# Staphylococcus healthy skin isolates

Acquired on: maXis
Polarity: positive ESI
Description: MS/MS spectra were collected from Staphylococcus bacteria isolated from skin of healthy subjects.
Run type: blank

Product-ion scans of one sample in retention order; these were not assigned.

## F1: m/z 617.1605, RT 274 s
pk 106.049 7
pk 116.054 8
pk 172.112 11
pk 211.141 8
pk 238.936 3
pk 253.072 6
pk 269.933 6
pk 331.192 7
pk 342.007 4
pk 366.935 11
pk 384.113 6
pk 410.058 47
pk 410.965 6
pk 411.056 38
pk 411.999 4
pk 412.066 100
pk 412.132 6
pk 413.045 11
pk 413.078 16
pk 413.289 2
pk 414.058 7
pk 415.060 5
pk 415.258 3
pk 419.652 2
pk 429.951 5
pk 430.081 10
pk 432.898 4
pk 453.079 3
pk 537.249 5
pk 543.300 6
pk 558.072 4
pk 582.811 7
pk 583.347 5
pk 587.305 2
pk 614.372 6

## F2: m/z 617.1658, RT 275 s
pk 116.059 13
pk 172.114 6
pk 188.821 5
pk 204.041 4
pk 240.975 4
pk 245.958 6
pk 271.902 5
pk 347.233 5
pk 353.973 4
pk 354.129 2
pk 355.997 6
pk 373.081 6
pk 409.991 4
pk 410.034 10
pk 410.065 26
pk 411.046 15
pk 411.992 3
pk 412.066 100
pk 413.018 4
pk 413.070 13
pk 413.119 2
pk 414.024 3
pk 414.057 12
pk 414.955 4
pk 415.658 3
pk 481.237 4
pk 535.385 5
pk 576.125 4
pk 579.489 6

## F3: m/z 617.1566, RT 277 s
pk 103.035 6
pk 157.069 6
pk 172.120 12
pk 173.104 6
pk 205.039 4
pk 245.950 3
pk 294.062 7
pk 303.951 4
pk 304.986 2
pk 355.998 5
pk 398.957 4
pk 410.065 25
pk 411.004 3
pk 411.066 43
pk 411.817 4
pk 411.987 5
pk 412.026 12
pk 412.066 100
pk 412.452 4
pk 413.018 4
pk 413.072 12
pk 414.057 5
pk 414.367 3
pk 420.680 1
pk 424.952 3
pk 426.109 6
pk 442.105 3
pk 482.085 5
pk 574.978 5
pk 579.389 4

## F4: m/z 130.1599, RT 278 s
pk 112.044 100

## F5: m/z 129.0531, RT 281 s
pk 84.044 100
pk 119.046 86
pk 129.049 64

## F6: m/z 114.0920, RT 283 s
pk 114.092 100

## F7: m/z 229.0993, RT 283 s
pk 181.094 100
pk 182.096 30
pk 203.189 27
pk 211.139 27

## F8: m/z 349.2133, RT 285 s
pk 97.031 21
pk 121.047 21
pk 135.082 19
pk 139.115 19
pk 145.062 21
pk 151.100 21
pk 152.090 5
pk 159.074 21
pk 175.868 14
pk 177.093 21
pk 195.786 16
pk 199.105 19
pk 203.058 19
pk 204.970 21
pk 239.139 26
pk 241.147 9
pk 241.167 22
pk 253.209 21
pk 255.129 21
pk 271.153 14
pk 278.125 11
pk 287.262 14
pk 315.275 13
pk 328.043 15
pk 343.082 15
pk 345.220 15
pk 347.163 12
pk 347.204 100
pk 347.286 14

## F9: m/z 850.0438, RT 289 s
pk 80.949 8
pk 189.133 9
pk 227.923 17
pk 228.910 8
pk 229.094 7
pk 231.048 8
pk 231.095 8
pk 272.880 7
pk 279.915 8
pk 285.161 7
pk 299.933 12
pk 330.953 7
pk 359.933 6
pk 379.815 7
pk 411.917 7
pk 429.965 9
pk 431.921 7
pk 441.985 9
pk 503.936 6
pk 523.963 11
pk 563.972 8
pk 583.969 8
pk 630.153 7
pk 635.951 7
pk 675.986 11
pk 677.025 11
pk 693.979 9
pk 807.755 8
pk 807.857 7
pk 807.914 24
pk 807.995 100
pk 808.962 10
pk 809.021 17
pk 809.961 10
pk 810.019 9
pk 850.051 56

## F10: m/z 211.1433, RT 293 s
pk 86.099 100
pk 114.140 64
pk 128.076 70
pk 138.131 68
pk 154.077 55
pk 168.148 63
pk 177.055 70
pk 183.152 97
pk 194.113 63
pk 195.046 50
pk 195.068 55

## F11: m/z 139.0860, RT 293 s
pk 109.105 18
pk 120.049 18
pk 122.070 9
pk 139.083 100

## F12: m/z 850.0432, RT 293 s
pk 228.875 7
pk 237.972 7
pk 245.939 15
pk 247.904 7
pk 250.918 8
pk 257.952 7
pk 261.962 9
pk 265.019 8
pk 293.136 8
pk 299.918 7
pk 308.060 6
pk 319.927 16
pk 320.974 8
pk 337.182 8
pk 339.913 6
pk 339.946 8
pk 418.097 9
pk 439.989 6
pk 461.157 7
pk 543.948 9
pk 543.978 12
pk 552.024 9
pk 564.979 7
pk 570.427 9
pk 583.956 6
pk 674.587 6
pk 675.955 15
pk 695.996 7
pk 747.105 6
pk 807.124 6
pk 807.889 7
pk 807.998 100
pk 808.999 11
pk 809.074 7
pk 811.549 10
pk 850.048 44

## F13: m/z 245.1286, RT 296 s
pk 120.080 82
pk 172.107 28
pk 177.161 28
pk 203.022 100
pk 209.150 29
pk 217.137 21
pk 221.034 25
pk 227.068 29

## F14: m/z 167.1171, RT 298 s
pk 84.938 24
pk 91.053 31
pk 108.036 16
pk 143.996 38
pk 167.115 100

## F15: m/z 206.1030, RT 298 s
pk 116.055 22
pk 172.111 16
pk 206.100 100

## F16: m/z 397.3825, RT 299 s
pk 83.090 100
pk 95.085 100
pk 109.103 81
pk 113.136 43
pk 137.136 91
pk 139.144 53
pk 149.136 71
pk 167.152 95
pk 189.163 80
pk 191.147 49
pk 191.180 80
pk 201.167 55
pk 203.180 57
pk 220.943 40
pk 223.119 51
pk 229.162 57
pk 231.119 75
pk 231.207 60
pk 243.205 99
pk 244.193 47
pk 251.117 45
pk 252.181 71
pk 273.143 51
pk 287.274 92
pk 310.299 53
pk 311.272 52
pk 321.188 51
pk 339.223 41
pk 355.293 60
pk 355.335 44
pk 359.315 40
pk 363.158 83
pk 365.235 71
pk 379.289 61
pk 380.309 64
pk 395.275 33

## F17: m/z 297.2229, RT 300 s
pk 95.079 7
pk 107.083 7
pk 109.093 5
pk 121.107 6
pk 135.119 8
pk 171.074 9
pk 171.113 9
pk 173.152 7
pk 175.145 5
pk 177.126 3
pk 177.168 3
pk 181.122 7
pk 181.164 8
pk 189.122 8
pk 194.881 6
pk 201.174 10
pk 211.152 6
pk 229.155 8
pk 239.239 26
pk 240.093 4
pk 241.156 13
pk 253.144 9
pk 253.207 8
pk 257.247 100
pk 275.258 12
pk 295.216 9
pk 295.296 11
pk 297.220 19

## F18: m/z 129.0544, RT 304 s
pk 84.038 54
pk 116.075 30
pk 129.056 100

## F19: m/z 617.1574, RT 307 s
pk 95.086 3
pk 116.056 19
pk 172.121 8
pk 174.106 6
pk 199.175 6
pk 235.099 7
pk 238.906 7
pk 240.942 5
pk 263.091 5
pk 291.210 5
pk 311.939 6
pk 328.142 5
pk 328.925 5
pk 329.068 5
pk 359.002 4
pk 396.102 4
pk 409.914 4
pk 409.970 8
pk 410.010 6
pk 410.067 20
pk 411.057 37
pk 411.953 6
pk 411.981 4
pk 412.059 100
pk 412.344 2
pk 412.999 5
pk 413.029 5
pk 413.064 16
pk 413.802 6
pk 414.011 4
pk 414.033 4
pk 414.085 5
pk 423.263 5
pk 451.175 8
pk 533.339 3
pk 583.352 6

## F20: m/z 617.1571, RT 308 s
pk 116.049 2
pk 172.094 8
pk 172.119 16
pk 193.939 7
pk 239.952 2
pk 263.069 5
pk 272.941 5
pk 299.078 2
pk 337.088 4
pk 338.084 3
pk 354.729 3
pk 409.971 6
pk 410.008 6
pk 410.063 35
pk 410.992 4
pk 411.066 36
pk 411.963 3
pk 412.064 100
pk 413.023 4
pk 413.067 13
pk 413.993 2
pk 414.025 8
pk 418.985 5
pk 448.998 4
pk 453.098 7
pk 482.977 4
pk 547.056 3
pk 549.863 4

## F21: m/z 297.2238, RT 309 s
pk 79.046 4
pk 83.086 4
pk 107.091 6
pk 109.100 5
pk 123.117 4
pk 124.121 5
pk 125.090 6
pk 129.029 4
pk 139.110 4
pk 149.022 5
pk 153.096 4
pk 177.097 4
pk 177.128 5
pk 177.165 5
pk 189.131 5
pk 195.121 3
pk 195.175 4
pk 221.120 4
pk 221.220 4
pk 222.116 5
pk 223.147 5
pk 227.091 3
pk 229.160 6
pk 237.089 3
pk 239.088 4
pk 239.238 37
pk 240.241 6
pk 241.168 5
pk 242.160 6
pk 255.059 3
pk 257.250 100
pk 258.194 3
pk 258.252 13
pk 265.084 5
pk 279.232 10
pk 297.227 16

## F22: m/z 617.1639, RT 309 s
pk 172.122 10
pk 174.122 9
pk 217.124 8
pk 239.960 6
pk 263.080 8
pk 289.934 8
pk 298.120 6
pk 313.207 5
pk 313.226 5
pk 325.260 3
pk 341.245 7
pk 382.960 4
pk 404.840 7
pk 410.016 3
pk 410.066 39
pk 411.012 5
pk 411.060 61
pk 411.964 8
pk 412.068 100
pk 412.131 5
pk 413.010 3
pk 413.065 18
pk 414.066 7
pk 417.050 7
pk 472.849 6
pk 475.985 5
pk 524.925 5
pk 547.558 4

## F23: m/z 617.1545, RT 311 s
pk 116.051 7
pk 172.102 6
pk 173.122 7
pk 185.032 6
pk 190.089 6
pk 240.962 6
pk 257.243 5
pk 291.069 5
pk 304.090 5
pk 331.199 7
pk 332.224 6
pk 409.921 4
pk 410.063 75
pk 410.991 5
pk 411.064 26
pk 411.305 3
pk 411.851 5
pk 411.977 3
pk 412.065 100
pk 413.076 12
pk 414.061 5
pk 414.821 3
pk 417.729 3
pk 427.109 6
pk 430.293 5
pk 472.113 5
pk 501.428 4
pk 507.017 4
pk 540.009 9
pk 551.080 6
pk 560.204 7
pk 571.902 6
pk 598.223 5
pk 599.441 7
pk 617.157 4

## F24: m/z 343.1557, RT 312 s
pk 86.100 23
pk 106.027 11
pk 123.117 20
pk 149.132 5
pk 159.073 20
pk 163.046 17
pk 163.076 100
pk 164.076 43
pk 166.098 15
pk 166.830 5
pk 259.230 5
pk 278.033 9
pk 319.062 8
pk 319.127 9
pk 323.320 11
pk 323.346 11
pk 324.286 10
pk 325.251 18
pk 326.069 5
pk 329.757 13
pk 341.234 4
pk 341.260 8
pk 341.321 12

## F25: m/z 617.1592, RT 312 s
pk 116.055 14
pk 172.112 22
pk 173.116 5
pk 239.957 4
pk 259.138 6
pk 288.730 1
pk 303.981 4
pk 337.170 2
pk 382.891 4
pk 389.161 5
pk 410.067 35
pk 411.005 8
pk 411.066 30
pk 412.066 100
pk 412.385 1
pk 413.062 7
pk 414.056 6
pk 416.029 2
pk 417.173 3
pk 429.659 1
pk 516.919 3
pk 559.277 2
pk 565.949 5
pk 614.455 4

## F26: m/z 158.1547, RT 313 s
pk 101.057 41
pk 114.034 34
pk 158.156 100

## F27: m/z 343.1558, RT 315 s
pk 97.103 13
pk 105.030 10
pk 111.082 28
pk 163.045 11
pk 163.075 100
pk 164.064 14
pk 184.086 11
pk 207.114 4
pk 236.138 12
pk 241.114 13
pk 253.136 9
pk 260.228 10
pk 281.149 9
pk 283.147 11
pk 285.257 9
pk 301.135 10
pk 323.185 11
pk 324.304 9
pk 324.341 7
pk 325.244 11
pk 326.221 10
pk 326.270 11
pk 331.212 13
pk 341.051 8
pk 341.229 14
pk 341.279 15
pk 341.345 15

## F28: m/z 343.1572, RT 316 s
pk 106.089 16
pk 114.087 22
pk 137.095 16
pk 163.074 100
pk 164.081 35
pk 165.162 16
pk 167.139 10
pk 177.093 11
pk 183.121 27
pk 185.194 8
pk 199.206 23
pk 218.159 14
pk 233.144 20
pk 234.888 12
pk 272.233 13
pk 287.196 16
pk 299.315 9
pk 301.139 11
pk 305.135 15
pk 306.220 15
pk 307.038 8
pk 324.300 16
pk 324.337 16
pk 326.028 14
pk 326.245 12
pk 326.360 18
pk 341.152 14
pk 341.241 13
pk 341.287 41
pk 341.321 23
pk 341.339 20

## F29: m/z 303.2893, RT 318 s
pk 186.142 41
pk 205.120 68
pk 206.198 53
pk 211.099 53
pk 237.110 46
pk 243.221 41
pk 244.996 24
pk 256.215 26
pk 260.993 39
pk 266.186 57
pk 284.172 16
pk 284.301 100
pk 285.171 38
pk 287.240 43
pk 295.761 67
pk 301.148 67
pk 301.256 58

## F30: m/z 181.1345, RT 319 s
pk 141.132 56
pk 153.136 100
pk 163.082 57
pk 163.137 60

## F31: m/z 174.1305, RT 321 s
pk 96.941 18
pk 117.049 9
pk 131.089 10
pk 167.945 11
pk 174.133 100

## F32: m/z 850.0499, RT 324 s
pk 175.992 7
pk 236.965 4
pk 248.921 9
pk 254.967 5
pk 258.968 6
pk 291.948 4
pk 299.851 5
pk 316.834 4
pk 319.932 5
pk 320.700 7
pk 328.972 6
pk 341.123 5
pk 344.947 4
pk 365.030 6
pk 370.243 6
pk 410.199 5
pk 411.124 4
pk 419.138 4
pk 425.281 5
pk 431.954 13
pk 436.846 4
pk 456.944 7
pk 482.996 4
pk 523.887 4
pk 541.272 5
pk 561.992 5
pk 563.971 6
pk 583.983 8
pk 663.274 6
pk 675.915 4
pk 675.969 13
pk 694.291 5
pk 695.981 5
pk 808.003 100
pk 808.991 22
pk 850.042 33

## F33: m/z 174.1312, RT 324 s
pk 96.045 21
pk 174.130 100

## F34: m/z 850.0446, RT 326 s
pk 164.955 6
pk 236.963 6
pk 254.958 5
pk 266.010 5
pk 279.940 5
pk 300.913 4
pk 302.138 7
pk 320.925 4
pk 359.949 6
pk 360.931 4
pk 372.105 5
pk 379.172 4
pk 391.929 4
pk 396.734 4
pk 431.946 6
pk 434.931 4
pk 471.986 4
pk 478.798 4
pk 525.945 4
pk 543.943 4
pk 543.972 4
pk 563.941 7
pk 563.986 6
pk 566.953 5
pk 573.086 4
pk 583.958 5
pk 675.972 18
pk 677.974 5
pk 807.912 8
pk 808.004 100
pk 808.848 5
pk 808.928 4
pk 809.022 6
pk 810.025 5
pk 813.282 6
pk 850.033 34

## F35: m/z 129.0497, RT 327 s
pk 84.040 48
pk 110.059 100
pk 111.042 62

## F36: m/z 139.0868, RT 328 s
pk 137.909 3
pk 138.103 15
pk 139.057 9
pk 139.087 100
pk 139.124 15

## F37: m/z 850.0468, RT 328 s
pk 162.012 7
pk 226.159 8
pk 227.927 7
pk 245.927 7
pk 259.943 5
pk 267.006 5
pk 319.927 6
pk 339.931 6
pk 359.918 6
pk 368.993 6
pk 379.023 6
pk 424.798 6
pk 431.954 11
pk 446.120 5
pk 451.966 13
pk 471.934 5
pk 481.952 5
pk 515.206 5
pk 523.948 7
pk 534.999 7
pk 563.963 11
pk 583.400 5
pk 593.195 8
pk 593.924 6
pk 600.193 5
pk 635.958 6
pk 675.900 8
pk 675.983 21
pk 695.912 5
pk 696.000 10
pk 807.903 18
pk 807.999 100
pk 808.978 19
pk 810.020 10
pk 817.331 6
pk 850.036 28

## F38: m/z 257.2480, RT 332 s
pk 95.089 5
pk 97.058 1
pk 97.104 2
pk 101.062 4
pk 103.073 4
pk 109.100 3
pk 112.121 2
pk 117.090 2
pk 121.088 1
pk 123.121 2
pk 125.135 2
pk 131.103 2
pk 139.154 2
pk 141.011 2
pk 145.127 2
pk 153.120 2
pk 159.137 2
pk 170.821 1
pk 179.158 1
pk 181.158 2
pk 183.032 3
pk 187.171 2
pk 197.086 2
pk 201.183 1
pk 207.054 2
pk 228.105 3
pk 229.145 2
pk 230.038 1
pk 237.198 1
pk 237.226 4
pk 239.105 2
pk 239.139 2
pk 239.231 2
pk 241.212 2
pk 242.171 2
pk 257.247 100

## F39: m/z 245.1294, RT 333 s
pk 120.081 9
pk 137.136 11
pk 155.076 13
pk 172.112 12
pk 189.112 17
pk 203.039 14
pk 217.138 9
pk 227.175 12
pk 228.087 10
pk 239.060 11
pk 245.133 100

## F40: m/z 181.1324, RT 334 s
pk 123.085 100
